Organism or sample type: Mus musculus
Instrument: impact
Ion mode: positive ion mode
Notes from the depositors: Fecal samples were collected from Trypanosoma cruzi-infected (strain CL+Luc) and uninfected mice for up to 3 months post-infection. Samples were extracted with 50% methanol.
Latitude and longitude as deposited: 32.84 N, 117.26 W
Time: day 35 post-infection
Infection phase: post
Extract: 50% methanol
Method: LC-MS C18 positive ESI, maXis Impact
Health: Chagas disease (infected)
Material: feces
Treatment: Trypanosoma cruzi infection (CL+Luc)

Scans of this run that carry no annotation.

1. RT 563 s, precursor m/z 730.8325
Top at m/z 117.0974 133.0921 175.1390 727.4762 727.8104 728.4955 729.0024.
High at m/z 87.0510 99.0880 115.0812 144.0834 157.1264 177.1173 233.1811 447.2904 695.4598 727.1415 728.1453.

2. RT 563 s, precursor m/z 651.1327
Top at m/z 648.7596 649.0918 649.4296.
High at m/z 117.0976 175.1390 389.2521 447.2935 505.3305 563.3765 621.4152.
Mid at m/z 99.0875 133.0912 157.1269 349.1861 407.2271 639.3918 648.4267 648.9416.

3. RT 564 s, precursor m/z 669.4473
Top at m/z 669.4455.
Mid at m/z 87.0520 117.0976 133.0916 175.1386 382.2271 389.2517 393.2127 411.2526 440.2697 447.2950 469.2912 498.3123 505.3352 563.3813 567.3394 621.4185 625.3821.

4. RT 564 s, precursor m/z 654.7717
Top at m/z 654.7715.
Mid at m/z 99.0880 117.0978 133.0928 157.1285 175.1387 177.1168 233.1798 313.2028 349.1861 389.2537 407.2264 447.2932 476.2979 505.3347 563.3726 621.4135 639.3891.

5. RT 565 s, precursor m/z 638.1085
Top at m/z 117.0972 175.1375 389.2531 447.2957 505.3359 563.3797 621.4234 635.0891 635.4132 635.6628.
High at m/z 133.0927 177.1167 233.1789 313.2043 363.2032 537.3240 634.7557 635.9152.

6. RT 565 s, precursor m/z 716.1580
Top at m/z 117.0978 133.0918 175.1381 713.1348.
High at m/z 89.0671 99.0880 115.0826 157.1266 177.1175 233.1794 712.4641 712.8006 713.4686.
Mid at m/z 563.3768 621.4120 623.4028 637.4160 695.4537.

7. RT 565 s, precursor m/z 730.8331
Top at m/z 117.0969 727.1430 727.4777.
High at m/z 87.0516 89.0666 99.0874 133.0918 157.1280 175.1394 177.1170 447.2914 505.3322 727.8094 728.1488 728.4966 728.9985.
Mid at m/z 115.0825 563.3741.

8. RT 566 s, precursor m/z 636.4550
Top at m/z 634.0817 634.4181 634.7562.
High at m/z 117.0979 175.1382 177.1177 331.2127 389.2510 425.2650 447.2959 505.3381 563.3773 621.4232.
Mid at m/z 233.1792 313.2019 363.2057 409.2729 595.3691.

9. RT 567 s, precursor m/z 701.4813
Top at m/z 698.4548 698.9558.
High at m/z 117.0972 698.7967 699.4580.
Mid at m/z 87.0510 99.0867 115.0822 133.0920 157.1282 175.1380 233.1806 389.2542 447.2910 505.3351 698.1263 699.1284 699.9613.

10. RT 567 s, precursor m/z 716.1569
Top at m/z 117.0970 133.0920 175.1375 712.4625 712.8026 713.1366.
High at m/z 87.0519 89.0672 99.0870 115.0822 157.1275 177.1182 233.1797 389.2525 447.2932 505.3369 563.3786 713.4717.

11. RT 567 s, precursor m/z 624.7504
Top at m/z 624.7499.
Mid at m/z 117.0984 157.1284 175.1380 313.2021 389.2549 447.2947 505.3366 563.3774 609.3814 621.4202.
Low at m/z 133.0919 233.1802 319.1766 374.2318 432.2754 461.2937 622.4086.

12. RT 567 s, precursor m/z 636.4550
Top at m/z 634.0801 634.4167 634.7523.
High at m/z 389.2545 505.3365.
Mid at m/z 87.0517 99.0871 115.0821 117.0976 133.0909 175.1380 313.2035 425.2641 447.2954 506.3386 563.3762 595.3663 621.4187.

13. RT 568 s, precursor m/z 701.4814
Top at m/z 698.4553.
High at m/z 117.0970 175.1381 698.1271 698.9535 699.4615.
Mid at m/z 87.0525 99.0871 115.0815 133.0925 157.1283 177.1167 233.1808 389.2521 447.2946 505.3345 563.3751 698.7938.

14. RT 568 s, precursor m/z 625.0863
Top at m/z 625.0848.
Mid at m/z 117.0972 175.1376 389.2546 447.2946 505.3384 563.3773 621.4185.
Low at m/z 89.0665 151.0907 233.1792 331.2125 374.2346 377.2170 435.2583 551.3381 609.3801 622.0310.

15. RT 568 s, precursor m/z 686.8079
Top at m/z 117.0976 683.4479 683.7841 684.1224 684.9642 685.2130.
High at m/z 87.0511 99.0867 133.0918 157.1280 175.1374 389.2552 419.2639 447.2926 593.3850 679.4521 684.4510.
Mid at m/z 233.1797.

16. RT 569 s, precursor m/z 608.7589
Top at m/z 117.0973 175.1373 389.2521 447.2946 505.3361 563.3779 605.4041.
High at m/z 87.0516 157.1256 177.1182 233.1797 331.2113 380.2497 381.2402 449.2775 468.3003 507.3150 565.3585.

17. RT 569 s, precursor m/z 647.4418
Top at m/z 117.0970 175.1386 389.2546 447.2960 505.3361 625.0778 644.0946.
High at m/z 87.0503 103.0452 157.1261 233.1781 563.3786 621.4182 624.7520 625.4136 644.4178 644.7582 645.0879.

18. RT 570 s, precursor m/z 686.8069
Top at m/z 117.0975 175.1376 683.4456 683.7883 685.2099.
High at m/z 87.0511 89.0669 99.0883 115.0822 133.0920 389.2531 447.2951 505.3362 563.3767 593.3886 679.4558 684.1245 684.9570.

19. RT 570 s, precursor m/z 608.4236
Top at m/z 389.2531 447.2936 505.3370 605.3986.
High at m/z 117.0976 175.1367 186.1296 331.2104 391.2329 410.2607 449.2671 497.3218 507.3104 563.3792 565.3553 605.0675 605.7358 606.0743.

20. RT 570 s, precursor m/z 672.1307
Top at m/z 668.7750 669.1121 669.4377.
High at m/z 117.0975 133.0920 175.1375 233.1807 447.2880 651.4280 669.9318 670.4392.
Mid at m/z 87.0506 99.0868 115.0826 157.1275 177.1188 389.2521 669.7732.

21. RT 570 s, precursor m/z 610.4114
Top at m/z 610.4103.
Mid at m/z 117.0969 175.1386 389.2520 447.2934 505.3381 563.3784.
Low at m/z 87.0515 233.1785 331.2126 333.1897 381.2417 391.2328 439.2805 449.2754 468.2997 507.3181 565.3562.

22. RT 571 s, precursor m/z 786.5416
Top at m/z 786.5419.
Mid at m/z 117.0976 175.1386 389.2533 447.2952 505.3374 563.3767 621.4199.
Low at m/z 99.0872 157.1091 157.1277 186.1285 233.1793 331.2127 448.2987 679.4597 737.5026 764.5292.

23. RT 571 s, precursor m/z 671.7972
Top at m/z 117.0976 175.1381 668.7739 669.1125 669.4433.
High at m/z 99.0877 115.0820 133.0916 157.1274 389.2497 419.2624 447.2908 505.3326 563.3748 621.4169 639.3942 668.4349 669.9330.

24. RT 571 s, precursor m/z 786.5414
Top at m/z 786.5421.
Mid at m/z 117.0975 175.1383 389.2540 447.2938 505.3368 563.3803 621.4196 679.4606.
Low at m/z 157.1095 157.1265 186.1295 233.1797 331.2121 448.3004 564.3851 737.5014 738.5050.

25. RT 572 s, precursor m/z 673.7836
Top at m/z 673.7833.
Mid at m/z 117.0972 133.0920 175.1380 389.2536 447.2901 505.3362 563.3751 621.4158 672.1823.
Low at m/z 87.0513 99.0878 157.1280 177.1201 233.1803 419.2653 593.3834 671.9360.

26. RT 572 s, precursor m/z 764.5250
Top at m/z 764.5295.
Mid at m/z 99.0870 117.0974 175.1376 233.1811 389.2531 409.2698 438.2899 447.2945 467.3113 496.3345 505.3352 525.3534 554.3751 563.3777 621.4203 679.4637 737.5041.

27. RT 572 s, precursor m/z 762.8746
Top at m/z 117.0971 175.1376 447.2955 496.3333 505.3360 621.4177 679.4579 737.5005.
High at m/z 115.0821 157.1270 389.2540 409.2715 438.2910 467.3113 525.3539 554.3770 563.3781 761.1624.

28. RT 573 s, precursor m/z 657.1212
Top at m/z 117.0977 654.0992 654.4340.
High at m/z 89.0666 99.0874 115.0819 133.0914 157.1273 175.1384 233.1798 389.2545 447.2989 477.3017 505.3340 563.3774 653.7673 654.7693 655.1048.

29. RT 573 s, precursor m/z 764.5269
Top at m/z 764.5284.
Mid at m/z 117.0968 175.1381 233.1787 409.2707 438.2907 447.2945 467.3121 496.3334 505.3356 525.3543 554.3747 563.3804 621.4186 679.4615 737.5026 761.1634 761.4987.

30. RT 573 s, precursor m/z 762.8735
Top at m/z 117.0973 175.1381 389.2522 438.2914 447.2967 467.3134 496.3333 505.3356 563.3776 621.4184 679.4612 737.5020 760.8315 761.1650.
High at m/z 157.1278 380.2503 409.2710 525.3560.
